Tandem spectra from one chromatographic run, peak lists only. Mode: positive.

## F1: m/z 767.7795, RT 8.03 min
质荷比 | 相对强度
102.0984 | 3.10
380.2336 | 1.70
435.2773 | 1.89
496.3344 | 1.77
525.3443 | 1.34
525.8475 | 1.36
532.0193 | 1.32
612.4164 | 1.90
641.4319 | 1.34
670.4559 | 1.49
685.4384 | 6.32
686.4437 | 2.50
758.3283 | 1.39
767.7797 | 100.00

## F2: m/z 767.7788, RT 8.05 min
质荷比 | 相对强度
102.0983 | 2.27
186.1041 | 1.70
380.2400 | 2.02
389.2448 | 2.16
409.2561 | 1.77
435.2800 | 1.75
525.3423 | 1.57
554.3665 | 1.73
612.4128 | 2.40
641.4360 | 2.11
685.4379 | 5.87
686.4374 | 1.57
699.4783 | 1.88
767.7790 | 100.00

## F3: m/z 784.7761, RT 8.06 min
质荷比 | 相对强度
767.5282 | 38.35
767.7791 | 53.32
768.0289 | 47.41
768.2783 | 36.35
768.5266 | 16.16
768.7791 | 7.21
769.0295 | 3.28
781.5319 | 4.16
781.7836 | 4.62
782.0380 | 55.27
782.2883 | 100.00
782.5401 | 90.38
782.7926 | 55.08
783.0409 | 32.67

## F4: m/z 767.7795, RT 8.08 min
质荷比 | 相对强度
102.0994 | 2.51
415.9314 | 1.72
438.2816 | 2.96
473.9760 | 1.74
512.6750 | 1.69
554.3694 | 2.29
583.3915 | 2.40
583.8915 | 1.97
641.4334 | 2.28
685.4339 | 5.20
686.4401 | 2.77
758.1301 | 1.70
758.3206 | 1.69
767.7795 | 100.00

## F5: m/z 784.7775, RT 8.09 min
质荷比 | 相对强度
467.3079 | 2.66
767.5289 | 34.50
767.7801 | 61.96
768.0303 | 56.45
768.2797 | 37.65
768.5303 | 17.50
768.7819 | 12.14
781.5381 | 6.43
781.7839 | 4.86
782.0411 | 64.55
782.2909 | 100.00
782.5411 | 99.71
782.7921 | 61.91
783.0426 | 24.99

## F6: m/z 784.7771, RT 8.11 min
质荷比 | 相对强度
767.5262 | 31.15
767.7783 | 46.41
768.0322 | 44.29
768.2805 | 33.64
768.5295 | 18.98
768.7823 | 9.62
769.0246 | 2.20
781.5318 | 4.68
781.7792 | 8.44
782.0396 | 59.72
782.2900 | 100.00
782.5389 | 88.77
782.7897 | 59.03
783.0442 | 28.12

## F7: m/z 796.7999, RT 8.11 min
质荷比 | 相对强度
767.7794 | 26.39
768.0255 | 37.01
768.2783 | 20.08
782.0398 | 47.73
782.2868 | 91.70
782.5375 | 83.84
782.7876 | 37.38
783.0388 | 35.96
793.0454 | 23.73
793.2952 | 67.04
793.5463 | 87.79
793.7947 | 51.71
794.0497 | 29.93
796.7965 | 100.00

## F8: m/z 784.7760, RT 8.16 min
质荷比 | 相对强度
767.5278 | 43.68
767.7797 | 52.39
768.0298 | 46.29
768.2809 | 32.79
768.5302 | 21.81
768.7830 | 6.47
769.0270 | 3.09
781.5370 | 4.12
781.7905 | 7.15
782.0401 | 58.50
782.2903 | 100.00
782.5408 | 99.80
782.7925 | 60.30
783.0397 | 25.73

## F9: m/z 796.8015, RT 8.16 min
质荷比 | 相对强度
767.7776 | 26.98
768.0299 | 21.64
778.7755 | 20.73
782.0372 | 56.74
782.2917 | 78.71
782.5387 | 68.21
782.7932 | 54.98
783.0423 | 25.46
793.0502 | 37.55
793.2969 | 90.58
793.5500 | 79.64
793.7959 | 69.78
794.0485 | 31.76
796.8001 | 100.00

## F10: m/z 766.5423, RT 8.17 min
质荷比 | 相对强度
102.0982 | 38.28
215.1283 | 24.40
240.9512 | 25.49
380.2406 | 27.27
409.2646 | 25.95
467.3029 | 26.68
496.3273 | 46.41
525.3475 | 23.08
612.9112 | 21.89
641.4271 | 27.03
685.4336 | 100.00
686.4443 | 59.33
699.4820 | 22.61
758.5305 | 22.25

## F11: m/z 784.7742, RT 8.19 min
质荷比 | 相对强度
767.5266 | 30.96
767.7786 | 57.23
768.0292 | 47.09
768.2810 | 30.64
768.5308 | 18.25
768.7800 | 10.01
769.2842 | 2.96
781.5354 | 3.83
781.7855 | 7.46
782.0377 | 70.26
782.2886 | 100.00
782.5401 | 88.72
782.7883 | 59.57
783.0409 | 29.42

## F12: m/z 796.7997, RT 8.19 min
质荷比 | 相对强度
767.7783 | 35.39
768.0278 | 28.73
768.2787 | 30.45
782.0398 | 56.94
782.2875 | 90.02
782.5406 | 81.02
782.7921 | 58.66
783.0445 | 30.81
793.0449 | 27.46
793.2951 | 100.00
793.5439 | 80.50
793.7993 | 44.88
794.0488 | 35.02
796.7982 | 96.83

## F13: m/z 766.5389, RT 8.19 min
质荷比 | 相对强度
102.0979 | 36.79
380.2369 | 24.04
409.2594 | 21.07
435.2803 | 18.09
474.3062 | 19.06
512.6680 | 17.31
583.3945 | 19.93
612.4106 | 22.29
670.4594 | 19.85
685.4332 | 100.00
686.4418 | 40.21
699.4705 | 23.51
728.5024 | 20.36
758.5247 | 21.68

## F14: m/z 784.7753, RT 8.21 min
质荷比 | 相对强度
767.5275 | 29.39
767.7773 | 45.41
768.0285 | 43.38
768.2786 | 29.13
768.5315 | 21.69
768.7798 | 5.18
769.0261 | 2.67
781.5261 | 4.12
781.7870 | 6.23
782.0389 | 59.28
782.2897 | 100.00
782.5398 | 89.40
782.7903 | 56.84
783.0419 | 24.91

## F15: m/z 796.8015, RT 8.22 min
质荷比 | 相对强度
767.5298 | 15.89
767.7770 | 22.95
782.0381 | 59.62
782.2871 | 76.27
782.5402 | 72.46
782.7924 | 60.60
783.0453 | 18.29
793.0447 | 27.12
793.2986 | 69.29
793.5482 | 71.63
793.7994 | 51.81
794.0435 | 22.02
794.2996 | 18.32
796.7986 | 100.00

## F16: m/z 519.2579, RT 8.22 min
质荷比 | 相对强度
104.9642 | 5.65
123.0912 | 9.19
124.0936 | 2.33
172.9605 | 2.87
172.9974 | 2.75
176.0435 | 3.68
176.9945 | 2.84
304.9669 | 2.25
444.3770 | 10.39
445.3784 | 2.42
446.3866 | 7.03
517.3676 | 4.83
517.4636 | 6.09
519.2590 | 100.00

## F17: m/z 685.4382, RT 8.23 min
质荷比 | 相对强度
685.4374 | 100.00

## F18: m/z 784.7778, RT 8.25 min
质荷比 | 相对强度
124.0616 | 2.33
767.5280 | 28.69
767.7797 | 52.69
768.0287 | 43.48
768.2809 | 27.66
768.5340 | 15.65
768.7849 | 5.07
781.5338 | 5.79
781.7874 | 6.16
782.0386 | 58.45
782.2896 | 100.00
782.5410 | 91.70
782.7902 | 62.70
783.0415 | 26.83

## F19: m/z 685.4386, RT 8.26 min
质荷比 | 相对强度
685.4380 | 100.00

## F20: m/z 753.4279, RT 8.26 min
质荷比 | 相对强度
88.0812 | 13.77
172.9586 | 1.33
176.0433 | 1.06
519.2573 | 1.18
520.2612 | 1.09
685.4370 | 100.00
686.4407 | 46.97
687.4440 | 9.01
688.4475 | 1.71
703.4421 | 1.45
726.4754 | 1.37

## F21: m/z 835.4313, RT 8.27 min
质荷比 | 相对强度
173.0578 | 3.00
175.0137 | 2.49
685.4385 | 100.00
686.4412 | 43.19
687.4456 | 11.16
703.4442 | 1.97
767.7788 | 2.32
768.0241 | 3.10
768.2819 | 1.61
782.2875 | 1.78
782.5417 | 2.41
793.5336 | 1.69
796.8012 | 3.23
797.0527 | 3.10

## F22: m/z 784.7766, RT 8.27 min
质荷比 | 相对强度
124.0596 | 4.95
767.5284 | 31.93
767.7800 | 48.75
768.0292 | 43.87
768.2822 | 24.74
768.5295 | 14.42
768.7826 | 7.55
781.5378 | 5.33
781.7870 | 6.11
782.0378 | 59.57
782.2896 | 90.23
782.5407 | 100.00
782.7917 | 54.35
783.0416 | 37.30

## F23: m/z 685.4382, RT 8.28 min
质荷比 | 相对强度
685.4379 | 100.00

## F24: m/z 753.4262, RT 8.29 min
质荷比 | 相对强度
88.0817 | 14.18
519.2629 | 1.22
685.4377 | 100.00
686.4395 | 47.80
687.4440 | 13.16
688.4471 | 1.96
703.4458 | 1.16

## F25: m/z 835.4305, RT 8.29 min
质荷比 | 相对强度
173.0560 | 2.21
175.0149 | 2.22
685.4378 | 100.00
686.4413 | 43.85
687.4456 | 11.83
688.4434 | 1.68
703.4471 | 1.42
782.2922 | 1.45
793.2947 | 1.40
793.5474 | 2.51
796.8079 | 1.46
797.0480 | 1.64
833.5730 | 1.72
833.8307 | 1.42

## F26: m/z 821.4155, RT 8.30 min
质荷比 | 相对强度
158.1317 | 12.93
685.4378 | 100.00
686.4405 | 45.56
687.4470 | 10.63
767.5271 | 2.45
768.0270 | 2.32
782.0439 | 2.29
782.2889 | 7.97
782.5447 | 5.60
782.7888 | 4.37
818.5602 | 2.53
818.8121 | 2.78
819.0634 | 2.38
819.3132 | 2.41

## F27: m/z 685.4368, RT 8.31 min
质荷比 | 相对强度
685.4363 | 100.00

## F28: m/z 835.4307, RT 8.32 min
质荷比 | 相对强度
173.0570 | 1.72
175.0127 | 1.69
176.0443 | 1.41
685.4361 | 100.00
686.4401 | 43.53
687.4437 | 12.38
688.4482 | 1.49
703.4561 | 1.54
767.7766 | 1.63
793.2914 | 1.49
796.5462 | 1.40
796.7961 | 1.67
797.0522 | 1.27
815.5611 | 1.25

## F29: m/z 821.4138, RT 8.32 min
质荷比 | 相对强度
158.1308 | 11.11
685.4365 | 100.00
686.4403 | 44.58
687.4413 | 10.33
703.4521 | 1.74
767.7756 | 2.53
782.0370 | 1.79
782.2878 | 5.73
782.5386 | 2.70
782.7863 | 3.12
804.0472 | 2.39
804.5530 | 1.99
818.5609 | 1.73
819.0662 | 3.53

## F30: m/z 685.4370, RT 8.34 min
质荷比 | 相对强度
685.4366 | 100.00

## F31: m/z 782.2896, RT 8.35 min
质荷比 | 相对强度
116.1161 | 16.21
124.0606 | 4.40
767.5259 | 29.10
767.7802 | 47.90
768.0302 | 57.28
768.2806 | 32.35
768.5309 | 11.55
778.5366 | 8.96
778.7870 | 13.17
779.0361 | 15.27
779.2841 | 12.03
779.5412 | 5.57
780.1188 | 3.99
782.2885 | 100.00

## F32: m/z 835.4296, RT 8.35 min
质荷比 | 相对强度
172.9592 | 1.17
173.0559 | 2.08
175.0116 | 1.99
176.0450 | 1.33
685.4370 | 100.00
686.4394 | 42.97
687.4435 | 10.53
688.4415 | 1.44
703.4496 | 1.28
767.7831 | 1.34
793.2986 | 1.50
796.8073 | 1.19
797.0474 | 1.86
833.3237 | 1.18

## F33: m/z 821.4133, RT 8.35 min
质荷比 | 相对强度
158.1318 | 9.41
685.4365 | 100.00
686.4406 | 49.27
687.4429 | 12.98
688.4429 | 2.25
768.0344 | 1.60
782.0359 | 1.79
782.2917 | 2.64
782.5418 | 5.91
782.7922 | 3.63
804.0546 | 1.84
804.5572 | 1.76
818.8187 | 1.39
819.5599 | 1.86

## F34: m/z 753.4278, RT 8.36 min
质荷比 | 相对强度
88.0813 | 8.52
685.4386 | 100.00
686.4419 | 46.12
687.4437 | 10.39
688.4410 | 1.77

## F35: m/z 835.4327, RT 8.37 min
质荷比 | 相对强度
172.9600 | 1.34
173.0577 | 1.99
175.0136 | 1.21
685.4386 | 100.00
686.4423 | 42.87
687.4454 | 10.76
688.4504 | 1.77
703.4478 | 1.15
726.4592 | 1.13
796.8049 | 1.24
815.3176 | 1.04

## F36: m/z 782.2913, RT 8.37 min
质荷比 | 相对强度
116.1166 | 20.30
124.0607 | 5.60
641.4369 | 4.97
767.5293 | 24.40
767.7786 | 48.34
768.0325 | 41.89
768.2830 | 31.32
768.5320 | 10.63
778.5372 | 9.44
778.7851 | 10.48
779.0385 | 15.28
779.2847 | 7.72
779.5327 | 5.32
782.2896 | 100.00

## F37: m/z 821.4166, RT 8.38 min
质荷比 | 相对强度
158.1320 | 8.15
685.4389 | 100.00
686.4421 | 46.36
687.4447 | 11.72
688.4433 | 1.47
703.4506 | 1.55
768.0269 | 1.50
782.0342 | 1.26
782.2937 | 3.00
782.5320 | 2.39
782.7896 | 1.79
818.5677 | 1.83
818.8146 | 1.54
819.0665 | 1.84

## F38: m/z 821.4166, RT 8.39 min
质荷比 | 相对强度
158.1311 | 7.40
685.4385 | 100.00
686.4430 | 47.31
687.4471 | 10.49
688.4486 | 2.35
703.4427 | 1.06
768.0279 | 1.21
782.0421 | 1.33
782.2903 | 2.50
782.5375 | 2.47
782.7976 | 2.13
804.5612 | 1.12
818.8127 | 1.92
819.0723 | 1.55

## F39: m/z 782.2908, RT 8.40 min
质荷比 | 相对强度
116.1164 | 35.50
118.0949 | 9.52
124.0636 | 7.18
663.4530 | 6.49
767.5304 | 25.27
767.7815 | 47.22
768.0305 | 50.54
768.2847 | 21.75
768.5322 | 16.83
768.7820 | 7.56
778.7839 | 16.22
779.0400 | 7.96
779.2882 | 6.51
782.2911 | 100.00

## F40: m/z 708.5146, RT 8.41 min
质荷比 | 相对强度
439.1983 | 22.69
495.2643 | 100.00
496.2657 | 28.88
551.3282 | 77.34
552.3284 | 33.15
553.3391 | 9.58
607.3905 | 64.70
608.3940 | 43.07
608.4500 | 4.27
609.3943 | 6.27
663.4544 | 41.72
664.4590 | 30.79
665.4628 | 5.10
706.4887 | 5.97

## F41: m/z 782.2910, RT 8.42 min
质荷比 | 相对强度
116.1170 | 39.16
124.0618 | 7.54
767.5294 | 31.64
767.7792 | 49.12
768.0307 | 36.94
768.2838 | 26.27
768.5294 | 11.68
768.7874 | 5.06
778.5350 | 6.15
778.7870 | 10.61
779.0352 | 11.68
779.2921 | 6.70
779.5347 | 6.74
782.2904 | 100.00

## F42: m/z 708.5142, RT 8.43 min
质荷比 | 相对强度
439.2012 | 24.34
440.2113 | 4.35
495.2629 | 100.00
496.2694 | 25.81
497.2697 | 11.15
551.3278 | 99.12
552.3304 | 36.25
553.3383 | 11.33
607.3914 | 71.97
608.3961 | 39.31
609.3908 | 4.13
663.4553 | 42.33
664.4553 | 28.74
665.4579 | 5.91

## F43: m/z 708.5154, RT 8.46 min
质荷比 | 相对强度
439.1973 | 21.96
440.2028 | 5.71
495.2623 | 100.00
496.2672 | 33.11
497.2705 | 5.57
551.3273 | 90.48
552.3353 | 43.73
553.3334 | 11.19
607.3887 | 82.28
608.3938 | 33.25
609.4020 | 6.45
663.4562 | 56.49
664.4556 | 18.48
706.4887 | 7.98

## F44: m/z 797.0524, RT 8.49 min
质荷比 | 相对强度
132.9626 | 13.89
663.4488 | 13.32
767.5309 | 17.33
768.0306 | 18.36
782.0379 | 36.85
782.2914 | 66.50
782.5413 | 69.79
782.7944 | 52.98
783.0406 | 26.49
793.2944 | 66.50
793.5483 | 82.70
793.7952 | 62.42
794.0484 | 26.69
797.0510 | 100.00

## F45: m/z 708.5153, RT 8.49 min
质荷比 | 相对强度
439.2020 | 19.78
495.2614 | 100.00
496.2657 | 28.61
497.2658 | 6.30
551.3275 | 82.37
552.3282 | 31.96
553.3326 | 6.04
607.3939 | 80.57
608.3951 | 38.94
609.3950 | 10.37
663.4565 | 47.09
664.4561 | 19.35
665.4517 | 7.00
706.4840 | 6.43

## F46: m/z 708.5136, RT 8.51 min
质荷比 | 相对强度
439.1965 | 19.06
495.2616 | 99.61
496.2653 | 33.94
551.3256 | 100.00
552.3268 | 38.45
553.3341 | 9.88
607.3922 | 63.96
608.3907 | 31.25
609.4006 | 10.87
663.4539 | 45.21
664.4548 | 26.83
665.4631 | 9.08
706.1460 | 11.29
706.4677 | 10.07

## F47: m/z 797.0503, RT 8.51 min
质荷比 | 相对强度
767.5216 | 14.31
767.7817 | 15.64
768.0271 | 17.80
782.0398 | 33.86
782.2866 | 48.66
782.5421 | 44.75
782.7908 | 40.58
783.0425 | 25.27
793.0416 | 13.48
793.2957 | 41.16
793.5463 | 51.95
793.7950 | 38.09
794.0494 | 19.82
797.0515 | 100.00

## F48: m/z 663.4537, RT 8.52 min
质荷比 | 相对强度
104.9639 | 15.75
186.9754 | 10.36
228.9679 | 7.67
254.9672 | 10.11
383.1338 | 21.78
439.1974 | 41.19
440.2011 | 16.88
495.2603 | 100.00
496.2645 | 26.93
551.3255 | 47.80
552.3259 | 12.81
607.3933 | 13.05
608.3996 | 7.34
663.4529 | 21.37

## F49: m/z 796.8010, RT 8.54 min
质荷比 | 相对强度
767.5218 | 12.38
767.7809 | 15.41
782.0386 | 34.67
782.2914 | 56.10
782.5421 | 51.71
782.7938 | 39.11
783.0384 | 13.10
793.0439 | 29.74
793.2963 | 57.47
793.5496 | 71.39
793.8004 | 56.10
794.0473 | 20.25
794.2953 | 15.83
796.8018 | 100.00

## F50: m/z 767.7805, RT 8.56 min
质荷比 | 相对强度
102.0996 | 15.83
409.2560 | 2.27
415.9343 | 2.02
438.2835 | 2.23
467.3000 | 2.01
493.3241 | 2.41
496.3251 | 2.77
525.3486 | 3.26
612.4124 | 2.35
670.4654 | 1.92
685.4373 | 27.90
686.4418 | 14.19
687.4410 | 3.42
767.7797 | 100.00

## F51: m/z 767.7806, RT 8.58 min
质荷比 | 相对强度
102.0992 | 10.26
435.2838 | 3.31
438.2846 | 2.56
454.9611 | 2.30
467.3064 | 2.87
525.3445 | 2.01
554.3661 | 2.56
583.3912 | 2.28
583.8919 | 2.01
612.4161 | 2.27
685.4404 | 20.42
686.4429 | 8.72
728.4960 | 2.42
767.7797 | 100.00

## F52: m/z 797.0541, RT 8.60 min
质荷比 | 相对强度
767.7841 | 25.87
768.0321 | 18.61
768.2830 | 13.87
782.0380 | 57.23
782.2919 | 83.01
782.5421 | 74.93
782.7915 | 52.05
783.0415 | 21.99
793.2975 | 69.86
793.5473 | 76.10
793.7993 | 60.10
794.0461 | 23.08
794.3010 | 17.00
797.0505 | 100.00

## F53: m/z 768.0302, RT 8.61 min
质荷比 | 相对强度
102.0989 | 5.55
409.7612 | 2.00
467.3007 | 2.18
496.3293 | 2.36
554.3691 | 3.42
583.3943 | 2.41
612.4138 | 2.76
641.4337 | 2.21
670.4587 | 3.00
685.4363 | 16.68
686.4410 | 10.27
687.4481 | 2.89
737.5029 | 2.44
768.0308 | 100.00

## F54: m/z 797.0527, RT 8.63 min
质荷比 | 相对强度
767.7795 | 28.54
768.0269 | 12.58
782.0408 | 51.59
782.2908 | 83.95
782.5434 | 68.01
782.7916 | 46.98
783.0444 | 24.79
793.2974 | 70.29
793.5491 | 67.44
793.7975 | 56.06
794.0496 | 43.03
794.3013 | 16.12
794.5419 | 15.38
797.0532 | 100.00

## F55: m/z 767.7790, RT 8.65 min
质荷比 | 相对强度
102.0985 | 5.61
435.2785 | 2.19
438.2861 | 1.73
454.9649 | 2.22
473.9781 | 2.25
525.3437 | 1.83
532.0212 | 1.90
554.3709 | 4.00
612.9138 | 2.27
670.4539 | 1.96
685.4348 | 14.22
686.4385 | 7.81
758.0193 | 1.79
767.7781 | 100.00

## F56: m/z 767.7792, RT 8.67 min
质荷比 | 相对强度
102.0995 | 4.14
380.2386 | 2.38
409.2598 | 2.64
435.2839 | 1.96
467.3037 | 3.04
496.3259 | 2.67
525.3481 | 1.94
554.3781 | 2.76
583.3932 | 1.98
612.4139 | 2.31
685.4348 | 13.66
686.4379 | 5.22
737.5063 | 1.96
767.7773 | 100.00

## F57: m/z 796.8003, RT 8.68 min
质荷比 | 相对强度
767.5253 | 11.60
768.0265 | 11.63
782.0381 | 31.27
782.2899 | 62.35
782.5379 | 62.11
782.7928 | 26.07
783.0383 | 18.76
793.0456 | 27.98
793.2954 | 68.95
793.5498 | 78.91
793.7974 | 49.61
794.0494 | 18.64
794.2935 | 10.75
796.7979 | 100.00

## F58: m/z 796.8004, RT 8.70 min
质荷比 | 相对强度
767.7775 | 17.39
768.0291 | 16.05
782.0381 | 40.04
782.2903 | 62.78
782.5394 | 68.63
782.7924 | 41.09
783.0386 | 22.70
793.0453 | 31.47
793.2958 | 75.56
793.5475 | 64.22
793.7996 | 55.49
794.0486 | 26.36
794.2923 | 21.43
796.7998 | 100.00

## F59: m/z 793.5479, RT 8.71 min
质荷比 | 相对强度
409.2600 | 12.24
467.2992 | 11.99
496.3265 | 11.91
670.4625 | 10.93
670.9620 | 10.76
671.4620 | 11.01
758.3262 | 10.68
779.0265 | 13.14
781.7762 | 13.06
782.0399 | 35.66
782.2910 | 39.86
782.5341 | 33.02
783.0295 | 11.09
793.5446 | 100.00

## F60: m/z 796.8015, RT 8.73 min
质荷比 | 相对强度
767.5280 | 14.82
767.7778 | 12.07
782.0363 | 40.38
782.2919 | 64.31
782.5405 | 60.94
782.7932 | 41.19
783.0429 | 24.99
793.0500 | 40.92
793.2959 | 75.10
793.5468 | 73.68
793.7981 | 62.99
794.0510 | 25.10
794.2882 | 15.75
796.8000 | 100.00

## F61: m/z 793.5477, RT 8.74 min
质荷比 | 相对强度
240.9522 | 8.54
473.9769 | 11.53
474.3074 | 9.19
493.3228 | 7.90
493.6660 | 8.89
641.4317 | 7.90
670.9507 | 7.78
779.0390 | 10.36
782.0375 | 25.76
782.2875 | 43.24
782.5388 | 19.54
782.7983 | 20.83
790.0355 | 9.42
793.5473 | 100.00

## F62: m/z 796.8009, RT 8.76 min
质荷比 | 相对强度
767.7755 | 21.42
768.0289 | 16.17
782.0421 | 40.52
782.2890 | 68.71
782.5400 | 72.89
782.7915 | 41.27
783.0413 | 17.78
793.0469 | 51.14
793.3008 | 75.40
793.5468 | 94.26
793.7994 | 54.52
794.0460 | 30.98
794.3043 | 17.15
796.8025 | 100.00

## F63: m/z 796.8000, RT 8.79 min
质荷比 | 相对强度
767.7787 | 15.34
768.0306 | 8.73
782.0382 | 38.60
782.2894 | 49.90
782.5380 | 53.91
782.7913 | 41.06
783.0428 | 14.72
793.0425 | 28.32
793.2960 | 63.57
793.5472 | 56.35
793.7971 | 40.01
794.0488 | 28.22
794.2968 | 11.74
796.8001 | 100.00

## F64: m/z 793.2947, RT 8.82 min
质荷比 | 相对强度
438.2823 | 6.43
467.3044 | 6.77
493.6535 | 5.66
532.0071 | 5.96
559.5096 | 6.65
641.4337 | 6.13
670.4477 | 6.43
728.4948 | 5.70
758.0109 | 5.92
782.0366 | 16.47
782.2841 | 14.06
782.5355 | 15.95
789.7832 | 5.70
793.2957 | 100.00

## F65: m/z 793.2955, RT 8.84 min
质荷比 | 相对强度
130.1341 | 7.76
409.2617 | 12.15
438.2807 | 7.81
473.9763 | 11.88
554.3627 | 12.59
641.4296 | 8.36
768.0291 | 10.75
768.7844 | 7.93
778.5323 | 10.85
782.0391 | 17.10
782.2867 | 27.14
782.5403 | 25.94
790.1219 | 8.03
793.2952 | 100.00

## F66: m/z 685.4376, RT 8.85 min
质荷比 | 相对强度
685.4367 | 100.00

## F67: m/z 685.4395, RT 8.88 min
质荷比 | 相对强度
685.4384 | 100.00

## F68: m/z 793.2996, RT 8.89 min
质荷比 | 相对强度
438.2883 | 9.33
493.3232 | 13.26
496.3223 | 12.18
525.3500 | 8.65
554.3674 | 15.13
583.8846 | 8.76
758.0155 | 8.65
758.1326 | 9.90
782.0396 | 21.00
782.2917 | 25.10
782.5405 | 22.24
782.7914 | 10.64
789.5403 | 10.41
793.2991 | 100.00

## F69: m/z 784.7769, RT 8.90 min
质荷比 | 相对强度
767.5293 | 16.54
767.7811 | 27.66
768.0316 | 23.17
768.2839 | 14.01
768.5303 | 5.62
768.7819 | 3.94
781.5314 | 2.66
781.7933 | 3.95
782.0405 | 65.48
782.2916 | 100.00
782.4279 | 1.78
782.5427 | 91.50
782.7939 | 58.50
783.0424 | 28.98

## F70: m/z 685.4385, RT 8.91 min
质荷比 | 相对强度
685.4380 | 100.00

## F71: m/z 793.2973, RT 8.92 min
质荷比 | 相对强度
254.9691 | 8.59
380.2400 | 6.74
493.6634 | 6.88
583.8976 | 8.69
612.4180 | 7.03
641.4382 | 6.54
670.4564 | 6.69
758.3214 | 6.69
778.7787 | 10.45
782.0358 | 9.28
782.2917 | 25.78
782.5364 | 26.32
789.5395 | 10.21
793.2982 | 100.00

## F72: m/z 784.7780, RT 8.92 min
质荷比 | 相对强度
554.3698 | 2.45
767.5316 | 16.13
767.7794 | 24.90
768.0282 | 23.46
768.2831 | 18.96
768.5284 | 8.03
768.7800 | 5.58
781.5370 | 3.81
781.7819 | 4.85
782.0397 | 58.35
782.2910 | 100.00
782.5403 | 90.87
782.7930 | 62.21
783.0424 | 33.67

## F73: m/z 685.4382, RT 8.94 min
质荷比 | 相对强度
685.4371 | 100.00

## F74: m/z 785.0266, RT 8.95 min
质荷比 | 相对强度
767.5257 | 17.42
767.7789 | 27.27
768.0300 | 27.08
768.2814 | 14.79
768.5296 | 8.14
768.7810 | 5.12
781.5338 | 4.06
781.7853 | 3.35
782.0395 | 62.30
782.2893 | 100.00
782.5411 | 97.41
782.7912 | 62.16
783.0430 | 33.81
783.2911 | 13.12

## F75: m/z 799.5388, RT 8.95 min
质荷比 | 相对强度
767.7755 | 15.22
768.0343 | 11.16
782.0394 | 37.06
782.2885 | 51.81
782.5387 | 43.09
782.7939 | 33.42
783.0417 | 22.73
783.2903 | 9.81
796.5505 | 60.40
796.8016 | 90.28
797.0505 | 100.00
797.3031 | 49.98
797.5535 | 27.98
797.8018 | 14.22

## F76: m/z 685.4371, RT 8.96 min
质荷比 | 相对强度
685.4370 | 100.00

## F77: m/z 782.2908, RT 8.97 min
质荷比 | 相对强度
116.1157 | 3.39
525.3450 | 2.63
583.9017 | 2.82
746.9077 | 2.79
767.5309 | 13.77
767.7784 | 31.54
768.0281 | 27.12
768.2793 | 18.53
768.5298 | 7.95
768.7816 | 3.38
778.7864 | 4.13
779.0367 | 4.77
779.5219 | 3.08
782.2899 | 100.00

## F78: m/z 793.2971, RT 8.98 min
质荷比 | 相对强度
415.9317 | 9.42
493.3233 | 10.32
496.3269 | 8.58
525.3525 | 7.64
670.4531 | 11.32
767.7775 | 11.16
768.2878 | 17.64
782.0436 | 32.86
782.2877 | 25.76
782.5315 | 15.91
782.7977 | 9.22
783.0276 | 8.64
789.5327 | 13.59
793.2946 | 100.00

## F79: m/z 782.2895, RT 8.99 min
质荷比 | 相对强度
116.1168 | 2.67
767.5315 | 17.52
767.7773 | 32.08
768.0274 | 38.62
768.2784 | 15.73
768.5297 | 7.67
768.7810 | 2.62
778.5328 | 3.53
778.7863 | 4.41
779.0356 | 3.55
779.2933 | 3.21
779.5261 | 4.17
780.5208 | 3.13
782.2892 | 100.00

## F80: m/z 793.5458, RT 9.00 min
质荷比 | 相对强度
512.6783 | 7.57
612.4130 | 8.24
641.4322 | 9.20
758.1234 | 7.81
768.2714 | 9.83
778.5327 | 7.28
779.9249 | 7.47
781.5238 | 7.86
782.0331 | 38.86
782.2842 | 31.70
782.5460 | 19.19
782.7892 | 22.42
791.3408 | 7.13
793.5442 | 100.00

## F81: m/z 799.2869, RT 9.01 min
质荷比 | 相对强度
767.5262 | 9.08
767.7789 | 13.12
768.0277 | 16.44
768.2798 | 10.21
782.0399 | 30.62
782.2877 | 50.20
782.5399 | 52.34
782.7904 | 33.45
783.0402 | 14.69
796.5479 | 46.80
796.7990 | 100.00
797.0494 | 87.99
797.3011 | 54.39
797.5476 | 31.23

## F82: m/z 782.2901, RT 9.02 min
质荷比 | 相对强度
116.1169 | 2.88
699.4772 | 2.96
767.5270 | 18.29
767.7761 | 26.64
768.0295 | 33.13
768.2828 | 18.03
768.5325 | 8.95
768.7814 | 3.53
769.7325 | 3.35
778.7861 | 4.79
779.0353 | 4.23
779.2905 | 2.89
779.5343 | 3.94
782.2883 | 100.00

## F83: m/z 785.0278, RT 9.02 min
质荷比 | 相对强度
767.5266 | 16.55
767.7787 | 28.83
768.0311 | 22.56
768.2827 | 14.97
768.5330 | 6.38
768.7800 | 4.24
781.5425 | 2.70
781.7877 | 5.47
782.0391 | 62.94
782.2903 | 100.00
782.5401 | 88.77
782.7912 | 58.50
783.0431 | 33.28
783.2970 | 10.02

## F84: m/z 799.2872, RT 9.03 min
质荷比 | 相对强度
767.5276 | 11.47
767.7787 | 14.17
768.0303 | 9.72
768.2858 | 9.49
782.0394 | 35.91
782.2943 | 46.63
782.5359 | 39.28
782.7928 | 34.77
783.0433 | 19.25
796.5492 | 52.49
796.7996 | 100.00
797.0509 | 90.04
797.3015 | 68.90
797.5518 | 33.54

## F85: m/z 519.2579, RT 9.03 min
质荷比 | 相对强度
104.9637 | 3.81
123.0911 | 11.71
166.9870 | 2.42
176.9908 | 2.09
209.9265 | 2.71
378.3310 | 2.32
437.2019 | 2.32
444.3763 | 9.41
446.3917 | 4.64
447.3935 | 2.03
517.2779 | 2.06
517.3843 | 3.13
517.4740 | 6.62
519.2588 | 100.00

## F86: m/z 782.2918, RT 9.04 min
质荷比 | 相对强度
438.2831 | 2.59
612.4098 | 2.33
767.5280 | 22.11
767.7792 | 29.91
768.0300 | 27.10
768.2806 | 18.66
768.5314 | 10.15
768.7817 | 2.98
778.7881 | 4.12
779.0386 | 5.06
779.5374 | 4.40
779.9282 | 2.37
780.1259 | 4.78
782.2902 | 100.00

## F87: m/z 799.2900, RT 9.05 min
质荷比 | 相对强度
767.7808 | 20.13
768.0389 | 10.89
768.2858 | 8.86
782.0396 | 36.08
782.2922 | 56.64
782.5425 | 51.86
782.7913 | 36.06
783.0454 | 25.68
783.2959 | 15.87
796.5508 | 57.71
796.8019 | 100.00
797.0521 | 93.02
797.3016 | 61.23
797.5543 | 41.77

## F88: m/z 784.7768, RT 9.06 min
质荷比 | 相对强度
758.5277 | 2.07
767.5282 | 16.74
767.7805 | 33.62
768.0301 | 26.93
768.2802 | 15.84
768.5340 | 11.74
768.7742 | 3.54
769.0374 | 3.04
781.7946 | 3.11
782.0399 | 59.38
782.2899 | 93.65
782.5405 | 100.00
782.7922 | 63.53
783.0435 | 33.81

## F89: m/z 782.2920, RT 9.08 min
质荷比 | 相对强度
415.9278 | 3.11
435.2825 | 2.75
554.8790 | 2.82
767.5280 | 15.94
767.7806 | 32.23
768.0333 | 28.49
768.2825 | 20.57
768.5291 | 8.58
768.7807 | 2.78
778.7849 | 4.29
779.0341 | 3.13
779.2852 | 2.84
779.9208 | 3.36
782.2910 | 100.00

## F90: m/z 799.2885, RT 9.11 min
质荷比 | 相对强度
767.5280 | 9.19
768.0311 | 16.36
768.2770 | 11.64
782.0375 | 24.41
782.2914 | 54.30
782.5414 | 59.91
782.7927 | 36.23
783.0437 | 23.54
783.2941 | 10.44
796.5486 | 54.64
796.8022 | 99.76
797.0522 | 100.00
797.3030 | 55.13
797.5526 | 28.78

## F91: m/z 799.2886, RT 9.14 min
质荷比 | 相对强度
767.7829 | 15.00
768.0304 | 11.65
768.2846 | 9.52
782.0411 | 33.54
782.2906 | 50.44
782.5394 | 63.57
782.7935 | 39.60
783.0401 | 21.56
783.2958 | 11.29
796.5496 | 47.31
796.7999 | 86.87
797.0538 | 100.00
797.3040 | 52.83
797.5517 | 30.76

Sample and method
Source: Paenibacillus
MS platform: impact HD
Preparation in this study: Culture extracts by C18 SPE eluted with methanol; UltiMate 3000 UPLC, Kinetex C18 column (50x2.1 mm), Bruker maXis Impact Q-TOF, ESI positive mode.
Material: bacterial culture extract
Time: 48 h
Medium: Nutrient Broth
Title: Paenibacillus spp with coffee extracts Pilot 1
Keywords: Paenibacillus, Coffee
Accession: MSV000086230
